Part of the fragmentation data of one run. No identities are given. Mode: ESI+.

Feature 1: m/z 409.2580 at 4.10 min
107.086 375
109.065 191
109.102 412
111.081 177
119.086 190
121.101 289
123.080 382
123.117 148
125.096 453
127.112 145
133.101 350
135.081 188
137.096 198
139.076 170
141.091 146
147.117 311
149.096 175
151.112 298
153.091 140
155.107 175
159.044 1000
159.117 185
161.096 163
163.111 177
165.091 174
183.102 151
249.147 169
391.248 193

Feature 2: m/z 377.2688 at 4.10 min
105.070 298
107.086 677
109.065 306
109.102 456
119.086 426
121.101 497
123.080 528
125.096 1000
127.112 862
133.101 575
135.080 388
141.091 208
147.117 381
149.059 334
149.095 585
153.091 327
155.106 543
159.117 381
161.096 322
163.112 385
165.128 374
171.117 320
173.133 461
189.128 401
191.143 347
209.154 388
359.220 491
377.268 235

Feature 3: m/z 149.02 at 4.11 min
105.034 1000
107.086 38
121.028 81
121.102 23
131.049 22
149.023 482

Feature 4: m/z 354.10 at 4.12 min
149.060 20
336.222 439
354.103 1000

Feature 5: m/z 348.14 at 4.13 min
105.034 77
121.028 185
149.060 809
165.054 1000
173.117 26
295.225 28

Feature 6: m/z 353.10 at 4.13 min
335.188 8
335.219 193
353.099 1000

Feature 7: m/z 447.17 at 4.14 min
105.034 159
125.096 27
139.112 22
149.023 368
149.060 1000
189.112 24
193.086 59
203.128 35
227.127 30
241.143 38
245.138 22
259.154 24

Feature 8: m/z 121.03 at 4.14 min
105.070 37
111.044 169
115.970 18
121.029 1000

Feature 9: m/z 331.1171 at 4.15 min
105.034 128
121.028 382
149.060 740
165.054 1000

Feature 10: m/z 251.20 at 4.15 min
105.034 225
105.070 247
107.086 429
109.065 188
109.101 749
111.081 215
119.086 363
121.101 559
123.081 208
123.117 317
125.096 236
131.086 190
133.101 493
135.117 416
145.101 323
147.117 459
149.132 226
159.117 208
161.133 242
165.127 165
173.132 155
175.148 233
178.064 155
193.159 443
215.179 415
233.154 191
233.190 419
251.201 1000

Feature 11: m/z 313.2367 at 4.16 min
105.070 78
107.086 205
109.101 236
119.086 87
121.101 160
123.117 83
125.096 189
127.112 147
133.101 172
135.117 326
141.127 1000
145.101 160
147.117 66
149.132 77
151.112 170
153.127 135
161.132 197
163.112 329
165.127 81
169.122 380
175.148 64
179.143 161
181.122 72
231.211 66
241.194 79
259.206 131
277.216 938
295.226 799

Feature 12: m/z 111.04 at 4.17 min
105.932 1000

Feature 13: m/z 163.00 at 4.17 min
105.034 150
116.966 279
139.982 1000

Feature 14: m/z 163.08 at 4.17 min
105.034 126
116.966 244
139.982 1000

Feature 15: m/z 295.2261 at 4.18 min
105.070 220
107.086 584
109.101 481
111.081 180
119.086 255
121.101 709
123.081 238
123.117 160
125.060 165
125.096 404
127.112 260
133.101 283
135.117 521
137.096 243
145.101 199
147.117 305
149.132 290
151.112 337
161.132 247
163.111 325
165.127 242
177.164 387
179.143 180
181.122 152
209.117 748
259.205 265
277.215 1000
295.226 383

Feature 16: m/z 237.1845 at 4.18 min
105.070 112
107.086 165
109.065 207
109.101 137
119.086 56
121.101 95
123.080 48
123.117 129
125.096 86
127.076 46
127.112 652
131.085 25
133.101 391
135.117 39
139.111 48
143.106 109
145.101 206
147.117 69
149.132 22
151.112 1000
155.107 178
159.117 79
161.133 24
177.127 33
201.164 69
219.174 43
237.185 62

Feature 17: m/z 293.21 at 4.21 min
105.070 96
107.086 239
109.101 119
111.081 115
119.086 140
121.101 122
123.042 155
123.080 84
125.096 141
131.085 103
133.101 139
135.117 88
137.096 72
145.101 135
147.117 177
149.096 326
151.112 184
159.117 108
163.112 172
165.090 76
165.127 93
177.127 115
179.143 79
239.179 75
247.205 91
257.190 244
275.200 1000
293.211 368

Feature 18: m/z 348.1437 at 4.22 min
105.034 110
121.029 98
149.060 962
165.055 1000

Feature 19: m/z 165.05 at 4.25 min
100.953 27
111.044 49
116.966 37
118.963 42
121.028 1000
121.101 27
141.978 391
147.117 28

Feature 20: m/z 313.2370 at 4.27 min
105.034 725
105.070 172
107.086 401
109.102 410
111.081 302
113.096 305
119.086 235
121.101 479
123.117 165
125.096 479
127.112 166
133.101 279
135.117 341
137.096 169
139.112 225
141.127 471
147.117 246
149.060 201
149.132 218
151.111 280
161.132 168
163.111 181
165.128 218
169.123 192
189.112 172
259.206 234
277.216 1000
295.226 517

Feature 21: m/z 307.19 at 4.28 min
107.049 55
107.086 96
109.065 56
109.101 133
111.081 69
119.085 64
123.080 99
125.096 69
131.085 59
135.080 101
137.096 61
149.060 69
149.096 99
153.090 95
163.075 292
163.112 86
165.091 62
171.101 73
179.107 56
191.106 424
205.122 1000
207.101 57
243.174 110
261.184 163
271.169 99
289.180 437
289.215 51
307.187 621

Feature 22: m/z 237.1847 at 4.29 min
105.070 151
107.086 260
109.065 220
109.101 198
119.086 75
121.101 144
123.081 49
123.117 161
125.096 114
127.075 54
127.112 791
131.085 62
133.101 451
135.117 53
137.096 50
139.111 64
143.106 118
145.101 273
147.117 83
151.112 1000
155.107 215
159.117 84
163.111 51
177.164 50
179.106 80
201.164 98
219.174 86
237.184 127

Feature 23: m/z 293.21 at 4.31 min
105.070 176
107.086 282
109.101 260
119.086 208
121.101 171
123.080 173
125.096 238
131.086 198
133.101 244
135.081 225
135.117 195
137.096 186
145.101 191
147.117 215
149.096 412
151.111 273
159.117 131
163.112 264
165.127 153
175.111 102
177.128 180
187.112 114
223.133 136
229.194 109
247.205 158
257.190 229
275.200 958
293.211 1000

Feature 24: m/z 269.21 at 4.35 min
105.070 103
107.085 327
109.101 323
111.081 78
113.096 1000
119.086 100
121.101 940
123.080 235
123.117 234
125.059 102
135.116 350
139.111 72
149.096 92
149.133 98
153.127 91
165.127 124
205.194 250
206.227 80
215.179 154
228.063 66
233.190 268
251.163 72
251.199 250

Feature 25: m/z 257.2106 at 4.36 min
103.076 128
105.070 18
107.086 16
109.101 541
117.091 28
121.101 13
123.081 72
123.117 108
125.096 23
131.107 12
135.116 19
141.091 71
145.100 17
165.163 25
171.117 14
183.174 189
201.075 16
201.185 257
211.169 21
257.211 1000

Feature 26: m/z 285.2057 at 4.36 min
105.070 94
107.086 109
109.065 99
109.101 141
111.081 72
111.117 30
119.086 71
121.101 112
123.080 64
123.117 56
125.096 30
133.101 132
135.117 67
137.096 139
141.091 73
147.117 115
149.059 95
149.132 50
151.112 28
161.133 57
163.075 63
165.127 54
175.148 53
203.179 58
221.190 31
231.210 55
249.185 1000
267.195 869

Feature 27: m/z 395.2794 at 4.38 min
107.086 264
109.101 296
121.101 179
123.080 232
125.096 1000
127.075 94
127.112 288
133.101 236
135.081 107
135.117 186
141.091 105
145.101 156
147.117 190
149.096 254
151.112 109
155.106 283
161.133 108
165.127 243
171.117 94
173.132 190
189.128 93
207.137 94
209.117 181
209.153 94
221.154 100
249.146 255
335.218 175
359.259 174

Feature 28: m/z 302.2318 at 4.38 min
102.055 358
105.034 64
109.065 59
109.101 38
111.080 31
120.066 817
123.081 45
141.091 70
149.060 699
163.075 289
169.086 63
181.890 28
207.173 29
230.254 31
243.140 29
249.184 673
267.195 1000

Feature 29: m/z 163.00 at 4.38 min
105.034 332
116.966 248
139.982 1000

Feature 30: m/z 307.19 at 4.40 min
107.086 61
109.101 55
111.080 43
119.086 52
121.101 36
123.080 56
125.096 60
133.101 44
135.080 79
145.101 48
147.080 38
149.096 39
153.091 44
163.075 40
163.112 48
177.091 45
177.127 37
179.106 43
191.106 62
229.195 36
243.174 91
245.069 55
261.185 47
271.168 60
271.204 46
289.179 179
289.216 61
307.188 1000

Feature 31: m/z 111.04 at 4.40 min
111.044 406
111.081 1000
111.092 162

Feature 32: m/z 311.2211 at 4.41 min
107.086 261
109.101 471
119.086 142
121.101 226
125.096 334
127.112 225
131.085 150
133.101 171
135.117 150
137.096 156
139.112 473
145.101 131
147.117 155
149.096 179
151.112 232
155.106 337
163.112 479
165.127 166
177.128 164
193.122 130
195.138 185
209.117 259
237.112 197
247.205 152
257.190 132
275.200 588
293.211 1000
311.220 199

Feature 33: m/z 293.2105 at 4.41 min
105.070 282
107.049 353
107.086 440
109.101 326
117.070 133
119.086 360
121.101 261
123.081 145
125.096 306
131.086 240
133.101 355
135.117 182
137.096 283
145.101 271
147.117 381
149.096 800
151.112 551
159.117 251
163.112 399
173.132 216
177.127 315
191.143 165
223.133 202
229.195 195
247.205 145
257.189 201
275.200 1000
293.210 705

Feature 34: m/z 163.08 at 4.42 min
105.034 352
116.966 270
139.982 1000

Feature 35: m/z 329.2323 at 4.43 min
107.086 169
109.101 307
111.044 80
111.081 79
119.086 111
121.101 209
123.117 116
125.096 238
127.112 108
133.101 166
135.117 126
137.096 90
139.112 161
147.117 101
149.096 99
151.112 100
153.091 120
155.106 166
163.112 184
167.106 107
173.117 105
195.138 96
229.195 94
247.205 155
265.216 485
275.200 476
293.211 1000
311.222 87

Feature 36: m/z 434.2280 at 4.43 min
109.102 65
120.966 483
123.117 37
164.008 320
215.200 48
271.226 1000
391.185 199

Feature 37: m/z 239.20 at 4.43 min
105.034 188
105.070 85
107.086 125
109.101 499
111.117 81
119.086 132
121.101 188
123.081 103
123.117 254
133.101 193
135.117 73
137.096 89
137.132 161
139.112 52
147.117 137
151.112 79
161.133 86
163.075 125
163.148 48
177.103 58
177.164 47
179.179 57
186.108 61
193.195 56
203.179 320
211.205 1000
221.153 76
221.190 146

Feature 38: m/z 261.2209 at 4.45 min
105.070 83
107.086 111
109.102 84
119.086 81
121.101 170
123.080 50
131.085 91
133.102 97
135.117 151
145.101 127
147.117 144
149.023 154
149.096 56
149.132 107
151.111 100
159.117 103
161.132 136
163.112 407
163.148 64
165.127 46
173.132 85
175.148 107
177.128 114
187.147 78
191.143 92
233.226 62
243.210 470
261.221 1000

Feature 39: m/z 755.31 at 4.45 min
105.070 34
117.070 33
129.070 34
131.085 44
135.081 29
143.085 53
145.101 23
167.086 46
169.101 65
183.117 31
195.117 137
209.132 32
235.148 29
253.158 337
271.169 24
313.180 183
335.162 67
373.201 25
395.183 150
455.203 257
515.225 409
575.246 708
635.267 1000
695.288 808
755.300 183

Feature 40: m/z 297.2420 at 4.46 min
107.086 531
109.101 859
111.081 344
119.085 190
121.101 1000
123.117 274
125.096 153
127.112 642
131.085 143
133.101 192
135.117 912
137.132 235
147.116 187
149.132 828
151.148 165
157.086 172
159.116 202
161.133 172
163.112 256
163.148 219
167.143 148
173.132 188
177.127 134
187.147 126
233.226 451
243.211 385
261.221 543
279.231 508

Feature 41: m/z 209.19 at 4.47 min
107.086 174
109.102 142
111.081 75
121.101 140
123.080 67
123.117 50
125.096 280
133.101 61
135.080 26
135.117 252
139.112 77
149.096 26
149.132 76
151.112 78
151.148 43
153.070 23
153.091 22
153.127 480
163.111 25
163.148 24
167.143 97
173.133 58
177.103 87
186.109 48
191.106 25
191.143 42
191.179 93
209.190 1000

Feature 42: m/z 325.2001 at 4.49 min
105.070 253
107.086 472
109.065 246
109.102 578
111.081 240
119.085 245
121.101 334
123.081 392
123.117 147
125.096 474
135.080 220
135.117 281
137.096 365
145.101 300
149.096 393
151.076 518
153.091 226
155.106 350
163.112 361
165.091 225
179.107 707
193.122 1000
209.117 223
261.185 288
279.195 305
289.179 602
307.190 367
325.197 392

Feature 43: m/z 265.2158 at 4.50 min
105.070 158
107.086 214
109.065 88
109.101 575
119.085 101
121.065 81
121.101 198
123.117 828
131.086 142
133.101 143
135.081 83
135.117 261
137.132 266
145.101 112
147.117 127
149.096 134
149.132 203
159.117 189
163.111 94
163.148 84
173.132 285
177.128 124
191.143 86
195.138 115
209.154 125
229.195 111
247.206 118
265.216 1000

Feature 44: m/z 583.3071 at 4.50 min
123.041 11
125.095 40
131.085 9
133.101 9
169.082 18
183.099 51
189.111 41
197.078 68
211.094 114
213.111 39
227.128 95
246.816 9
249.108 16
346.889 10
367.208 10
373.221 15
387.236 12
395.157 14
395.204 323
397.363 9
409.219 178
410.369 9
423.154 8
423.197 129
437.214 66
543.027 10
583.305 1000

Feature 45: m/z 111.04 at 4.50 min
111.044 521
111.081 1000

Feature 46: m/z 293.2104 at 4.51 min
105.070 255
107.050 216
107.086 366
109.101 249
119.086 323
121.101 292
131.086 292
133.101 345
135.080 235
135.117 332
137.096 206
139.075 255
145.101 248
147.117 257
149.096 309
149.132 215
151.112 806
159.117 280
161.096 263
163.111 528
177.127 357
181.122 387
223.133 186
229.195 319
247.205 560
257.190 213
275.200 892
293.210 1000

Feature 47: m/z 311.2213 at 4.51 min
105.070 301
107.086 438
109.101 841
111.081 329
119.086 370
121.101 422
125.096 278
127.112 407
133.101 471
135.117 349
137.096 332
139.075 471
139.111 263
149.096 291
149.132 322
155.107 437
159.117 301
163.112 338
165.127 281
167.106 316
181.122 585
229.195 279
247.205 424
257.190 285
265.216 347
275.200 1000
293.211 909
311.220 274

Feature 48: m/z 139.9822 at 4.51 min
111.968 30
116.966 1000
139.982 691

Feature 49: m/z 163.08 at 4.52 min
105.034 376
116.966 262
139.982 1000

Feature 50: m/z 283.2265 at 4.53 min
107.086 502
109.102 994
111.081 187
119.086 150
121.101 775
123.117 566
125.096 687
131.086 172
133.101 556
135.117 503
137.132 195
139.112 450
145.101 172
147.117 209
149.096 240
149.132 524
151.112 373
153.091 189
159.117 108
163.111 167
167.143 255
173.133 173
219.209 126
229.195 340
237.184 175
247.205 658
265.216 1000
283.225 353

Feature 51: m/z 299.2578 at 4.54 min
105.070 237
107.049 430
107.086 556
109.101 1000
111.080 249
111.117 806
119.086 479
121.101 456
123.117 663
125.096 769
133.101 669
135.117 502
137.096 323
137.132 338
141.127 498
147.117 575
149.133 385
151.112 275
161.132 548
163.148 388
165.127 239
175.148 385
179.143 230
189.112 391
189.164 330
235.169 344
245.226 669
263.237 420

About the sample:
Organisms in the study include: Homo sapiens, Felis catus
MS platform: qExactive
Extract: 70% methanol swab extract
Method: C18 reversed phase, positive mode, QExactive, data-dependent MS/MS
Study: Fermentation Festival Samples GNPS
